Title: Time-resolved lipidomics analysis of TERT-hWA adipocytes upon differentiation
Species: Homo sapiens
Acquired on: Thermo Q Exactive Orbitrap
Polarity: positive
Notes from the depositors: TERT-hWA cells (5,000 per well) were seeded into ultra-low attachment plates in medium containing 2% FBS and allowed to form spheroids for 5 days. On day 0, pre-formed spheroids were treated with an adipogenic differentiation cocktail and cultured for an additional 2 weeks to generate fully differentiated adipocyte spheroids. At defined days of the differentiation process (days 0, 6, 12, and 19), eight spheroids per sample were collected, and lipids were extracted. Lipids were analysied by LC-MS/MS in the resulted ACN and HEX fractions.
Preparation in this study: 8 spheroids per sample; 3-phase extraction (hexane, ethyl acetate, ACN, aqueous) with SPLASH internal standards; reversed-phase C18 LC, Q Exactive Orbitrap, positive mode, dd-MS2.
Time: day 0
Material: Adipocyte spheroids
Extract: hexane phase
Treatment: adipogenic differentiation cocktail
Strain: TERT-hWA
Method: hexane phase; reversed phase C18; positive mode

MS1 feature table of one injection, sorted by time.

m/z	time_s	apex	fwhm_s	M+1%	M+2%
250.210	63	5.1e4	11	-	-
253.143	63	5.1e4	32	-	-
255.196	63	4.7e4	30	-	-
316.285	63	4.5e4	13	-	-
360.238	63	4.4e4	40	-	-
268.155	63	3.8e4	16	-	-
319.284	63	2.8e4	11	-	-
393.286	63	2.7e4	176	-	-
254.212	63	2.6e4	24	-	-
456.711	65	1.0e5	37	-	-
312.783	65	7.9e4	32	-	-
316.777	65	7.9e4	29	-	-
326.732	65	5.3e4	19	-	-
281.138	65	4.9e4	21	-	-
266.139	65	4.8e4	35	-	-
258.818	65	4.8e4	37	-	-
442.650	65	4.1e4	19	-	-
368.718	65	2.9e4	16	-	-
400.767	65	2.7e4	40	-	-
336.202	65	2.5e4	30	-	-
745.759	65	2.3e4	11	-	-
340.794	68	1.2e5	51	-	-
338.797	68	1.2e5	61	-	-
282.835	68	1.2e5	91	-	-
398.752	68	9.0e4	45	-	-
324.735	68	8.2e4	21	-	-
396.756	68	7.1e4	40	-	-
514.670	68	6.3e4	27	-	-
458.709	68	6.2e4	40	-	-
384.691	68	5.6e4	21	-	-
516.667	68	5.3e4	27	-	-
322.738	68	4.8e4	21	-	-
440.653	68	4.6e4	19	-	-
259.206	68	4.4e4	27	-	-
380.697	68	4.2e4	19	-	-
342.790	68	4.2e4	43	-	-
572.629	68	4.1e4	27	-	-
266.776	68	4.1e4	19	-	-
283.145	68	4.0e4	11	-	-
424.680	68	3.9e4	19	-	-
426.677	68	3.5e4	16	-	-
310.760	68	3.5e4	19	-	-
306.766	68	3.3e4	19	-	-
348.752	68	3.1e4	37	-	-
498.612	68	3.1e4	13	-	-
632.584	68	2.9e4	27	-	-
264.780	68	2.9e4	22	-	-
500.609	68	2.9e4	19	-	-
542.595	68	2.5e4	16	-	-
468.664	68	2.5e4	19	-	-
307.803	68	2.4e4	11	-	-
291.831	68	2.3e4	19	-	-
450.695	68	2.3e4	11	-	-
280.838	71	1.7e5	107	46	-
314.780	71	1.1e5	37	-	-
256.821	71	9.7e4	37	-	-
382.694	71	6.9e4	24	-	-
454.714	71	6.0e4	37	-	-
374.735	71	4.4e4	29	-	-
574.626	71	4.1e4	32	-	-
466.667	71	3.7e4	37	-	-
353.195	71	3.5e4	13	-	-
366.722	71	3.4e4	19	-	-
406.711	71	3.3e4	45	-	-
426.781	71	3.1e4	24	-	-
524.626	71	3.0e4	19	-	-
368.822	71	2.9e4	61	-	-
402.764	71	2.8e4	35	-	-
386.688	71	2.6e4	11	-	-
540.685	71	2.4e4	45	-	-
482.639	71	2.3e4	19	-	-
410.705	71	2.2e4	27	-	-
460.706	71	2.1e4	27	-	-
524.699	71	2.1e4	35	-	-
584.581	71	2.1e4	22	-	-
411.173	71	1.8e4	21	-	-
328.134	73	1.8e5	8	-	-
314.233	73	1.4e5	24	-	-
269.175	73	1.4e5	13	-	-
376.270	73	1.1e5	19	-	-
400.270	73	9.8e4	24	-	-
372.239	73	8.6e4	24	66	-
254.824	73	8.1e4	37	-	-
321.243	73	7.3e4	21	-	-
279.196	73	5.5e4	21	-	-
400.749	73	5.2e4	40	-	-
432.694	73	4.9e4	32	-	-
408.781	73	4.3e4	173	-	-
408.708	73	3.7e4	43	-	-
364.233	73	3.6e4	48	-	-
350.749	73	3.2e4	53	-	-
512.673	73	3.2e4	27	-	-
370.741	73	2.9e4	29	-	-
630.587	73	2.7e4	22	-	-
284.831	73	2.1e4	24	-	-
370.259	76	1.4e5	13	-	-
316.249	76	8.0e4	29	-	-
315.136	76	7.2e4	11	-	-
372.275	76	7.1e4	19	-	-
324.275	76	6.5e4	19	-	-
307.248	76	5.7e4	19	-	-
430.697	76	4.9e4	35	-	-
273.861	76	4.5e4	91	-	-
344.243	76	4.5e4	37	-	-
290.794	76	4.4e4	45	-	-
732.548	76	3.5e4	19	-	-
480.729	76	3.4e4	91	-	-
426.801	76	3.1e4	144	-	-
434.692	76	2.6e4	22	-	-
490.653	76	2.4e4	35	-	-
488.656	76	2.2e4	24	-	-
328.249	79	1.2e5	13	-	-
283.191	79	1.1e5	11	-	-
251.128	79	6.1e4	11	-	-
402.286	79	5.9e4	13	-	-
324.808	79	3.6e4	80	-	-
482.726	79	3.4e4	51	-	-
346.259	79	3.2e4	43	-	-
342.829	79	3.0e4	115	-	-
428.701	79	2.3e4	32	-	-
271.170	79	2.2e4	19	-	-
257.100	79	2.1e4	21	-	-
253.180	81	1.4e5	13	-	-
306.264	81	1.1e5	11	-	-
325.201	81	1.0e5	19	-	-
414.286	81	7.1e4	19	-	-
267.160	81	5.5e4	32	-	-
368.244	81	4.6e4	11	-	-
404.820	81	4.5e4	176	-	-
265.180	81	4.0e4	35	-	-
323.187	81	3.5e4	29	-	-
358.260	81	3.2e4	16	-	-
311.221	81	3.0e4	43	-	-
352.784	81	2.4e4	35	-	-
292.150	81	1.8e4	29	-	-
368.280	84	1.8e5	11	-	-
316.212	84	7.3e4	16	-	-
299.176	84	6.3e4	13	-	-
424.766	84	3.8e4	75	-	-
400.234	84	2.8e4	21	-	-
382.768	84	2.7e4	45	-	-
364.306	84	2.6e4	75	-	-
370.202	87	1.7e5	16	23	-
325.144	87	1.4e5	11	-	-
334.223	87	1.1e5	13	-	-
322.213	87	1.0e5	8	-	-
388.269	87	4.2e4	54	-	-
287.200	87	4.2e4	21	-	-
390.249	87	3.0e4	51	-	-
292.791	87	2.6e4	67	-	-
450.755	87	1.6e4	19	-	-
257.190	87	1.5e4	13	-	-
266.212	89	1.7e5	8	-	-
306.852	89	1.4e5	268	-	-
350.269	89	1.3e5	13	-	-
308.223	89	1.0e5	11	-	-
364.811	89	8.3e4	174	28	41
422.770	89	5.3e4	101	-	-
336.254	89	4.0e4	11	-	-
390.799	89	2.9e4	109	-	-
284.838	89	2.5e4	91	-	-
281.211	89	2.0e4	21	-	-
367.813	89	1.9e4	19	-	-
458.787	89	1.8e4	27	-	-
326.823	89	1.8e4	29	-	-
388.212	92	1.8e5	11	-	-
378.301	92	1.3e5	11	-	-
366.264	92	5.8e4	19	-	-
293.211	92	3.4e4	93	-	-
386.291	92	3.0e4	19	-	-
374.766	92	2.6e4	75	-	-
328.820	92	2.3e4	37	-	-
267.918	92	2.3e4	85	-	-
358.781	92	1.9e4	51	-	-
326.806	92	1.8e4	24	-	-
484.760	92	1.8e4	37	-	-
337.201	95	1.5e5	11	-	-
354.228	95	1.4e5	11	-	-
290.285	95	6.3e4	11	-	-
322.812	95	2.8e4	56	-	-
428.301	95	2.4e4	29	-	-
354.822	95	2.3e4	21	-	-
283.840	95	1.7e4	19	-	-
273.139	95	1.5e4	27	-	-
378.322	97	9.7e4	11	-	-
289.178	97	8.4e4	11	-	-
340.285	97	4.5e4	19	-	-
310.275	97	3.2e4	16	-	-
307.190	97	2.1e4	16	-	-
490.758	97	1.6e4	19	-	-
408.260	97	1.6e4	11	-	-
251.201	100	5.8e4	13	-	-
368.316	100	3.1e4	16	-	-
573.409	100	2.2e4	11	-	-
466.740	100	2.2e4	69	-	-
348.141	100	1.7e4	24	-	-
529.383	103	6.8e4	16	-	-
551.396	103	4.7e4	13	-	-
464.744	103	1.9e4	13	-	-
391.830	103	1.7e4	21	-	-
314.306	105	4.6e4	21	-	-
485.357	108	1.7e5	16	48	-
507.370	108	1.4e5	13	43	-
269.210	108	1.0e5	40	-	-
620.438	108	3.6e4	16	-	-
426.307	108	1.9e4	11	-	-
368.293	111	1.0e5	13	-	-
532.385	111	9.3e4	16	39	-
464.286	111	7.2e4	11	-	-
576.412	111	6.7e4	13	-	-
340.261	111	6.3e4	11	-	-
908.653	111	4.9e4	11	-	-
286.274	111	4.0e4	152	-	-
289.216	111	3.3e4	21	-	-
280.891	111	2.4e4	77	-	-
481.357	111	2.4e4	85	-	-
268.865	111	2.4e4	51	-	-
294.170	111	1.9e4	45	-	-
864.626	113	1.3e5	13	33	-
342.168	113	1.2e5	11	-	-
352.249	113	1.0e5	11	-	-
310.202	113	9.2e4	11	-	-
265.144	113	7.7e4	8	-	-
338.233	113	6.1e4	13	-	-
406.784	113	4.8e4	152	-	-
334.837	113	4.0e4	506	-	-
352.824	113	3.6e4	107	-	-
430.317	113	3.1e4	24	-	-
746.527	113	3.1e4	11	-	-
420.812	113	3.1e4	144	-	-
302.269	113	2.9e4	24	-	-
339.253	113	2.9e4	27	-	-
368.810	113	2.9e4	107	-	-
356.389	113	2.1e4	48	-	-
506.743	113	1.7e4	43	-	-
546.755	113	1.6e4	24	-	-
820.600	116	2.0e5	13	41	-
488.359	116	1.5e5	13	24	-
281.173	116	1.2e5	11	-	-
658.475	116	6.8e4	19	38	-
276.217	116	6.4e4	16	-	-
702.500	116	5.4e4	16	-	-
382.838	116	3.4e4	160	-	-
321.242	116	3.1e4	29	-	-
300.822	116	2.9e4	115	-	-
336.852	116	2.7e4	107	-	-
264.853	116	2.4e4	61	-	-
444.333	119	1.4e5	19	29	-
273.185	119	1.3e5	13	-	-
318.243	119	7.7e4	16	-	-
278.894	119	6.4e4	184	-	-
397.304	119	6.2e4	16	-	-
336.195	119	5.2e4	13	-	-
472.364	119	2.4e4	11	-	-
327.382	119	2.0e4	53	-	-
436.401	119	1.9e4	32	-	-
400.306	121	1.2e5	19	-	-
386.291	121	1.1e5	13	-	-
614.448	121	8.8e4	21	35	-
428.338	121	3.6e4	19	-	-
570.422	124	1.6e5	19	28	-
277.216	124	1.1e5	11	-	-
275.237	124	5.7e4	13	-	-
338.306	124	4.8e4	13	-	-
766.532	124	4.3e4	13	-	-
372.311	124	3.8e4	13	-	-
672.526	124	2.1e4	16	-	-
322.295	127	1.0e5	43	-	-
356.280	127	8.7e4	29	-	-
384.311	127	5.4e4	24	-	-
722.506	129	7.9e4	13	42	-
404.839	129	2.4e4	83	-	-
453.341	129	1.7e4	21	-	-
312.253	132	1.4e5	13	-	-
678.480	132	1.4e5	13	38	-
390.285	132	1.2e5	13	-	-
367.209	132	7.1e4	13	-	-
362.254	132	6.9e4	13	-	-
466.375	132	5.3e4	19	-	-
298.274	132	3.3e4	32	-	-
324.275	132	1.7e4	21	-	-
368.280	135	1.6e5	13	-	-
261.243	135	1.3e5	19	-	-
434.170	135	1.2e5	24	30	-
340.249	135	1.2e5	13	-	-
329.211	135	1.1e5	8	-	-
323.222	135	8.1e4	11	-	-
278.269	135	7.6e4	24	-	-
374.290	135	7.4e4	11	-	-
389.112	135	6.9e4	35	-	-
362.853	135	5.2e4	142	-	-
267.160	135	5.1e4	24	-	-
253.216	135	4.5e4	27	-	-
338.232	135	3.6e4	16	-	-
283.226	135	3.3e4	109	-	-
411.094	135	3.0e4	21	-	-
460.784	135	2.5e4	152	-	-
294.878	135	2.4e4	139	-	-
296.863	135	2.3e4	139	-	-
542.427	135	2.0e4	13	-	-
422.809	135	2.0e4	35	-	-
344.207	135	1.6e4	29	-	-
422.348	137	1.1e5	21	23	-
346.880	137	4.1e4	149	-	-
376.285	137	3.5e4	21	-	-
271.227	137	1.9e4	43	-	-
528.771	137	1.7e4	32	-	-
350.290	140	6.7e4	21	-	-
279.196	140	5.3e4	18	-	-
325.237	140	4.9e4	10	-	-
498.401	140	3.0e4	24	-	-
544.757	140	2.5e4	67	-	-
476.769	140	2.3e4	128	-	-
432.838	140	1.8e4	32	-	-
378.322	143	1.4e5	21	20	-
294.866	143	7.4e4	233	-	-
420.260	143	4.6e4	16	-	-
454.374	143	2.5e4	13	-	-
376.234	143	2.2e4	43	-	-
392.265	143	2.2e4	115	-	-
267.232	143	2.0e4	48	-	-
530.406	145	1.1e5	16	39	-
429.319	145	8.6e4	16	-	-
628.463	145	6.5e4	11	-	-
318.264	145	6.0e4	11	-	-
362.866	145	4.2e4	147	-	-
407.337	145	4.1e4	13	-	-
378.839	145	2.7e4	128	-	-
446.826	145	2.5e4	99	-	-
463.343	145	2.4e4	10	-	-
379.361	145	1.8e4	16	-	-
348.826	148	7.1e4	482	-	-
507.330	148	4.7e4	10	-	-
367.248	148	2.2e4	18	-	-
629.370	148	2.0e4	72	-	-
408.260	148	1.9e4	26	-	-
305.269	151	1.1e5	16	-	-
288.922	151	1.0e5	254	-	-
378.285	151	9.3e4	18	-	-
584.438	151	9.0e4	11	-	-
463.303	151	6.4e4	16	-	-
385.293	151	5.5e4	16	-	-
271.154	151	2.5e4	16	-	-
410.348	151	2.3e4	35	-	-
280.249	151	1.9e4	59	-	-
271.170	151	1.6e4	24	-	-
287.222	153	1.3e5	29	-	-
309.204	153	8.4e4	21	-	-
419.277	153	8.3e4	16	-	-
368.316	153	3.7e4	11	-	-
432.799	153	3.5e4	190	-	-
310.851	153	3.0e4	115	-	-
293.248	153	2.6e4	48	-	-
504.784	153	2.5e4	37	-	-
360.209	153	2.3e4	83	-	-
311.147	153	1.9e4	19	-	-
340.249	156	1.9e5	16	20	-
397.295	156	1.6e5	16	19	-
308.222	156	1.4e5	8	-	-
540.412	156	1.4e5	13	-	-
341.267	156	7.8e4	16	-	-
311.221	156	5.7e4	19	-	-
291.232	156	3.9e4	19	-	-
414.868	156	3.6e4	214	-	-
348.275	156	2.9e4	35	-	-
290.135	156	2.4e4	109	-	-
394.259	156	2.2e4	109	-	-
350.254	156	2.1e4	48	-	-
273.225	156	2.0e4	11	-	-
375.251	158	8.8e4	16	-	-
732.548	158	6.5e4	19	52	-
265.180	158	5.4e4	13	-	-
289.238	158	5.3e4	8	-	-
353.268	158	4.8e4	21	-	-
306.264	158	4.0e4	16	-	-
390.249	158	2.6e4	112	-	-
326.255	158	2.2e4	27	-	-
296.207	158	2.0e4	51	-	-
360.230	161	2.0e5	11	-	-
496.385	161	2.0e5	11	29	-
285.243	161	4.4e4	51	-	-
352.248	161	4.3e4	19	-	-
560.417	161	2.8e4	11	-	-
273.139	161	2.4e4	85	-	-
288.254	161	2.1e4	48	-	-
331.225	164	1.9e5	19	21	-
326.269	164	1.8e5	19	21	-
688.522	164	1.0e5	16	41	-
702.537	164	4.0e4	104	-	-
309.284	164	2.2e4	59	-	-
422.809	164	2.0e4	24	-	-
472.828	164	1.9e4	67	-	-
400.168	164	1.7e4	13	-	-
312.363	166	2.0e5	107	20	-
644.496	166	1.6e5	16	-	-
356.353	166	5.8e4	207	-	-
516.390	166	4.7e4	19	-	-
311.295	166	3.4e4	13	-	-
526.397	166	2.6e4	11	-	-
287.201	166	2.1e4	43	-	-
